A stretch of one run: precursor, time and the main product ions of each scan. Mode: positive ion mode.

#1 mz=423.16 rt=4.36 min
tall (25-100%) | 405.163 359.151 387.146 341.140 359.113 299.129 405.118 327.124 377.119 313.143 331.119 227.107 391.149 281.117 239.107 285.113 257.117 243.102 313.108 253.123 213.092 267.102

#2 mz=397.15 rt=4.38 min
tall (25-100%) | 379.141 333.136 397.154 315.122 361.130 273.112 287.128 301.107 319.119 231.102 259.097 351.147 227.107 365.131 245.117 269.117 305.139 229.122 185.096 213.092 255.102 241.123

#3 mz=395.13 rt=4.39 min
tall (25-100%) | 395.134 331.118 377.120 331.155 271.097 243.102 285.112 303.124 377.171 215.107 313.143 257.117 359.152 289.108 349.130 313.107 359.110 317.103
medium (5-25%) | 227.108 201.091 173.097 271.129

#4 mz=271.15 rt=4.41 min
tall (25-100%) | 271.152 165.089
medium (5-25%) | 195.099

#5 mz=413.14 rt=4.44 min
tall (25-100%) | 349.130 303.123 271.098 377.119 289.107 215.107 331.120 317.102 243.102 285.112 335.114 331.149 227.107 257.117 189.091 231.102 271.133 219.103 201.091 367.140 359.113 395.130

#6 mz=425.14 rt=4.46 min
tall (25-100%) | 425.142 361.130 407.131 301.107 343.118 389.119 379.139 343.155 315.122 329.103 347.115 333.135 273.113 227.107 287.128 257.117 283.096 215.108 269.118 255.102 389.170 241.123

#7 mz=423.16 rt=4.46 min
tall (25-100%) | 405.162 359.152 313.144 299.129 341.139 285.113 387.146 345.137 227.107 271.132 331.119 391.152 405.118 215.107 359.111 253.123 239.108 313.107 269.118 377.166 211.113 201.091

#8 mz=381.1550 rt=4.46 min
tall (25-100%) | 365.124 319.119 273.112 259.096 231.102 347.150 301.143 337.129 287.128 291.124 245.117 217.086 365.164 347.113 213.092 173.096 189.091 305.102 203.107 301.107 227.107 215.108

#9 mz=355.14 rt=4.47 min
tall (25-100%) | 291.123 337.130 245.118 319.118 231.102 203.107 277.108 273.112 309.133 263.127 217.122 189.091 217.087 227.108 119.086 185.096 249.111 259.097 173.096 161.096 159.081 187.112

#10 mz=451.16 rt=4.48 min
tall (25-100%) | 433.155 415.137 387.147 341.140 327.123 369.132 373.132 447.348 299.128 295.132 419.140 283.133 355.120 359.152 281.117 405.157 345.135 295.096 239.107 253.123 257.117 391.143

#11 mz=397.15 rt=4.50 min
tall (25-100%) | 333.134 379.141 397.152 315.123 361.129 287.128 227.108 301.107 273.112 351.145 231.102 229.123 319.119 245.118 173.096 241.123 255.103 215.107 259.097 201.091 269.117 259.133

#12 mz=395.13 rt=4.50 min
tall (25-100%) | 395.134 331.118 377.125 377.164 303.123 313.143 285.113 331.155 349.129 359.153 271.097 313.107 271.133 243.102 215.107 317.103 289.107 199.112 363.156 359.109 241.123 299.128

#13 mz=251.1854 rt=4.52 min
tall (25-100%) | 117.091
medium (5-25%) | 251.186 175.133 99.081
short (0-5%) | 135.102

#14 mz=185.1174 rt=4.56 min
tall (25-100%) | 107.086 149.096 97.065 167.107 121.101
medium (5-25%) | 109.065 79.055 139.112 125.096 153.091 93.070 127.076 185.116 81.070 111.044 125.060 105.070 135.044 121.065 84.960 153.055 95.049

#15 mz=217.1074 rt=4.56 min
tall (25-100%) | 155.070 173.081 217.108 111.044 129.055
medium (5-25%) | 83.049 101.060 89.060 199.097
short (0-5%) | 127.076

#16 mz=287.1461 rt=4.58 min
tall (25-100%) | 163.073 287.147
medium (5-25%) | 181.084 151.073 195.099 225.110 165.089

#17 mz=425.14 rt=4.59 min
tall (25-100%) | 425.141 361.129 315.123 407.128 343.118 347.114 287.128 257.117 273.113 389.116 407.185 301.107 379.139 227.108 343.156 333.135 255.102 215.107 211.113 199.112 329.135 287.092

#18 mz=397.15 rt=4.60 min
tall (25-100%) | 379.139 315.123 333.133 361.130 397.153 287.128 273.113 227.107 351.145 231.102 301.107 319.119 245.118 255.102 337.129 185.097 211.112 213.092 203.107 259.098 343.118 305.139

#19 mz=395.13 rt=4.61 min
tall (25-100%) | 395.133 377.124 331.118 377.164 331.155 285.112 359.150 303.123 349.130 271.133 313.143 271.097 243.101
medium (5-25%) | 229.122 257.118 317.103 289.108 285.149 215.107 201.092 359.111 317.140

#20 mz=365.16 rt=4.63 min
tall (25-100%) | 365.165 301.144 347.152 319.118 347.113 329.139 283.133 301.107 319.156 241.123 273.113 255.137 227.107 259.133 173.096 229.123 185.096 157.102 213.128 241.086 287.128 171.117

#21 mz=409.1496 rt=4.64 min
tall (25-100%) | 409.150 345.134 391.139 285.112 327.123 373.126 299.128 363.147
medium (5-25%) | 257.118 331.119 239.108 313.108 317.139 215.107 211.112 255.138 303.123 227.107 241.123 281.116 271.131 213.091

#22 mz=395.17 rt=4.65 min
tall (25-100%) | 377.163 395.175 331.155 377.124 359.150 331.118 313.143 285.112 349.129 303.123 243.102 271.133 271.097 299.128 359.113 241.123 229.122 313.107 257.117 159.080 253.123 317.137

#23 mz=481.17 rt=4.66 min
tall (25-100%) | 481.175 463.161 447.349 445.146 385.128 417.157 297.113 311.127 357.136 435.166 399.144 213.092 227.108
medium (5-25%) | 403.141 449.154 239.107 223.112 343.118 211.112 339.124 269.117 271.097

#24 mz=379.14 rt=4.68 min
tall (25-100%) | 379.139 361.130 315.123 333.135 287.128 227.107 361.168
medium (5-25%) | 343.118 269.117 255.102 315.159 301.107 343.155 273.113 213.127 211.112 185.097 199.113 241.122 213.091 229.122 241.086

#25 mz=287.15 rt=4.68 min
tall (25-100%) | 163.073
medium (5-25%) | 151.073 181.084 195.099 225.110 165.089

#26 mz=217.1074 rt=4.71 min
tall (25-100%) | 155.071 173.081 217.107 111.044
medium (5-25%) | 129.055 83.049 143.034 101.060 89.060 199.097 115.039 127.076

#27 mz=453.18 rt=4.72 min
tall (25-100%) | 163.074 403.148 435.176 447.348 311.128 389.167 329.138 389.116 195.100 371.157 417.161 375.104 315.124 329.108 421.162 255.102 227.107 343.118 357.134 283.133 297.112 215.106

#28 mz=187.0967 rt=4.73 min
tall (25-100%) | 155.071 187.097 101.060 111.044
medium (5-25%) | 129.055 114.055 100.076 83.049 127.076 99.081 137.060 115.076 109.065 87.044 81.070 113.060 89.024
short (0-5%) | 103.039

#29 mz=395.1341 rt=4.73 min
tall (25-100%) | 395.133 377.163 331.118 331.155 377.125 359.150 349.129 299.128 313.143 257.119 201.091 243.101 303.124 285.113 359.113 271.131 253.124 317.140 317.103
medium (5-25%) | 289.108 271.099 227.108

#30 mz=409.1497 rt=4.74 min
tall (25-100%) | 409.151 391.138 345.134 363.145 327.124 285.113 257.118
medium (5-25%) | 373.126 317.139 299.128 303.123 239.107 313.107 331.119 243.102 229.123 241.123 271.097 377.126 227.107 349.131 253.123

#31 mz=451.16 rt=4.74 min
tall (25-100%) | 451.165 433.152 387.144
medium (5-25%) | 419.139 405.155 327.123 299.128 373.128 239.108 369.133 415.131 355.119 447.346 281.118 341.140 415.180 309.113 253.123 109.065 227.108 295.133 359.150

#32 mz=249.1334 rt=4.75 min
tall (25-100%) | 111.044 115.076 129.055 161.081 217.108 187.097 155.071 143.071 173.081
medium (5-25%) | 83.049 172.134 97.065 199.097
short (0-5%) | 101.060

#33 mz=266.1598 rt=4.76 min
tall (25-100%) | 217.108 161.081 111.044 187.097 115.076 143.071 129.055 155.071 173.081
medium (5-25%) | 234.149 249.134 248.127 176.107 83.049 97.065 220.098 132.081 206.082 199.097 188.108 220.135 248.095

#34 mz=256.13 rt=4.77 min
tall (25-100%) | 91.054
medium (5-25%) | 256.134 181.101 164.071

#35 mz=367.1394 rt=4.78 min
tall (25-100%) | 367.140 303.123 349.130 331.117 257.118 215.107 243.102 275.128 321.134 331.155 285.112 303.159 229.122 261.112 289.108 201.091 349.167 285.148 173.097 243.138 187.112 203.107

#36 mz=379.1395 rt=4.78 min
tall (25-100%) | 379.139 361.130 315.123 287.128 343.155 273.113 333.134 301.108 315.159 227.107 361.168 241.123 269.118 215.107 157.101
medium (5-25%) | 185.096 255.102 343.119 199.112 297.112 171.117 173.096

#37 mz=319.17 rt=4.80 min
tall (25-100%) | 163.073 225.110 181.084
medium (5-25%) | 195.099 151.073 138.055 165.089

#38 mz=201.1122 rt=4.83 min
tall (25-100%) | 137.060 109.065
medium (5-25%) | 81.070

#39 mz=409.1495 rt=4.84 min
tall (25-100%) | 409.149 391.138 345.135 363.145 373.130 285.112 299.128 257.118 327.123 303.123 331.118 271.134
medium (5-25%) | 239.107 313.107 241.122 243.102 229.122 317.138 157.101 327.160 201.091 211.112

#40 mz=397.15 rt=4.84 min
tall (25-100%) | 397.150 333.134 273.112 315.123 361.129 319.119 379.138 301.107 227.108 231.102 245.118 351.144 213.091 287.128 259.133 291.123 259.097 229.122 305.138 269.117 255.102 241.123

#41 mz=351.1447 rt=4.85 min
tall (25-100%) | 351.146 333.135 305.139 287.128 227.107 315.123 259.133 245.117 273.113 241.123 199.112 171.117 291.125 243.139 185.097 157.101 217.122 213.092 269.118
medium (5-25%) | 145.101 315.160 213.127

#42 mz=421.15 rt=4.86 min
tall (25-100%) | 421.149 403.134
medium (5-25%) | 357.133 385.171 283.133 357.170 375.143 343.119 329.140 269.117 385.121 311.128 315.123 339.157 297.143 297.118 339.126 325.106 403.192 195.117 241.123 157.102

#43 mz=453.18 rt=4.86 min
tall (25-100%) | 417.157 435.172 329.139 371.152 389.166 311.128 283.128 215.107 213.092 447.345 227.108 283.097 389.115 315.123 357.135 269.118 375.147 343.118 175.075 375.104 243.101 343.155

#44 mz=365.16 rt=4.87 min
tall (25-100%) | 365.162 301.143 347.151 319.155 329.139 241.123 319.118 347.113 227.107 333.143 287.128 283.133 255.138 259.133 199.112 273.147 273.114 213.092 157.102 171.117 301.108 173.096

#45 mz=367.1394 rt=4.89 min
tall (25-100%) | 367.139 303.123 349.129 321.134 257.117 215.107 275.128 331.117 303.159 261.113 349.167 229.122 243.101 285.112 289.107 173.096 331.155 285.149 201.091 187.112 217.122 271.097

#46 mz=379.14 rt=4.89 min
tall (25-100%) | 379.140 89.060 361.130 315.123 361.168 133.086 315.159 333.134 287.129 343.156
medium (5-25%) | 297.149 269.117 343.118 273.113 301.108 241.122 255.138 255.103 227.108 245.116 333.172 229.122

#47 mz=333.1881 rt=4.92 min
tall (25-100%) | 163.073 225.110
medium (5-25%) | 195.099 239.125 177.088 165.088

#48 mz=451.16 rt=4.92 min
tall (25-100%) | 451.163 433.146
medium (5-25%) | 387.141 419.134 415.134 405.155 327.123 355.116 309.112 341.140 373.128 369.174 211.113 447.346 281.117 213.091 369.131 327.160 345.135 201.092 255.138 239.107

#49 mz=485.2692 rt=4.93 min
tall (25-100%) | 195.099 165.089
medium (5-25%) | 227.126 239.125 163.073 151.073 177.089 207.100 357.169
short (0-5%) | 209.115 447.348

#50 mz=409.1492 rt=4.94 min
tall (25-100%) | 409.150 345.134 391.136 299.128 373.125 363.145 331.119 285.112 303.123 215.108 327.123 313.107 317.139
medium (5-25%) | 257.117 327.160 377.126 349.130 271.097 281.117 229.123 243.102 239.107

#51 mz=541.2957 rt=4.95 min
tall (25-100%) | 163.073 195.099 239.125
medium (5-25%) | 271.152 209.115 241.141
short (0-5%) | 177.089 315.178

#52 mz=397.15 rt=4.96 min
tall (25-100%) | 397.150 333.133 379.137 273.112 319.118 361.129 315.122 301.107 287.128 305.138 351.145 227.108 291.123 213.092 255.102 245.117 203.106 231.102 259.097 315.159 189.091 241.123

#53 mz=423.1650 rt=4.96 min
tall (25-100%) | 423.167 405.158 359.151 341.139 345.135 313.143 387.145 299.128 327.123 281.118 331.119 285.112 317.139 253.122
medium (5-25%) | 271.133 255.138 211.113 377.162 391.146 257.118 239.108 241.122

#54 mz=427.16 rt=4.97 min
tall (25-100%) | 363.145 345.134 349.129 331.118 303.123 317.139 409.151 243.102 257.116 313.107 285.112 391.138 215.107 189.091 217.087 245.117 299.128 201.091 261.112 185.096 241.123 227.108

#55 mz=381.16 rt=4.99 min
tall (25-100%) | 381.156 363.146 317.139 345.134 299.128 257.118 335.149 271.133 303.123 229.122 215.107 243.138 289.144 275.128 345.171 285.112 173.096 239.107 203.107 157.101 243.101 211.112

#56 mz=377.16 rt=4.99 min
tall (25-100%) | 377.163 359.151 313.144 331.155 267.138
medium (5-25%) | 271.134 285.149 341.140 331.117 295.133 211.112 299.128 253.123 317.141 359.110 243.138 257.118 243.102 285.113 225.128 197.097 313.107

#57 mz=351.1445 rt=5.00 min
tall (25-100%) | 351.146 287.128 333.134 259.133 305.139 245.118 241.123 273.113 315.123 227.107 291.123 157.102 269.118 199.112
medium (5-25%) | 171.117 185.096 173.096 231.101 217.123 203.107 161.096 243.137

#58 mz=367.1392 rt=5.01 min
tall (25-100%) | 367.139 349.129 303.123 321.134 229.122 215.107 331.118 289.108 275.128 349.167 243.102 257.118 331.155 303.159 285.148 201.091 173.096 243.139 157.101 271.097 285.113 171.117

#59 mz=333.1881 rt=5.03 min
tall (25-100%) | 163.073 225.110
medium (5-25%) | 195.099 239.125 177.089 165.089
short (0-5%) | 207.099

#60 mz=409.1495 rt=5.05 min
tall (25-100%) | 409.149 391.136 345.134 363.144 373.127 299.127 285.112 331.119 317.139 303.122
medium (5-25%) | 313.107 215.107 253.123 257.118 271.132 227.107 239.107 211.112 391.185 345.171 243.101 327.127

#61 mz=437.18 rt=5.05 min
tall (25-100%) | 437.183 373.127 419.170 391.134 401.165 419.120 355.151 359.147 373.169 313.140 345.130 253.122 281.114 341.139 405.110 327.120 299.125 239.108 269.114 341.102 285.110 241.123

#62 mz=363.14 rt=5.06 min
tall (25-100%) | 363.145 345.135 317.139 299.128 271.133 257.117
medium (5-25%) | 327.123 299.164 163.074 215.107 345.172 327.160 229.122 243.138 211.112 253.123 225.129 285.113 303.125 177.090 239.106 183.117

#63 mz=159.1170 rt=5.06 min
tall (25-100%) | 131.086 159.117 117.070
medium (5-25%) | 91.054 119.086
short (0-5%) | 105.070

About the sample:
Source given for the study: environmental samples
Mass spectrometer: Q Exactive
Run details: method: C18 reverse phase, positive ESI, Q Exactive; latitude and longitude as deposited: 34.85 N, 121.40 W
Data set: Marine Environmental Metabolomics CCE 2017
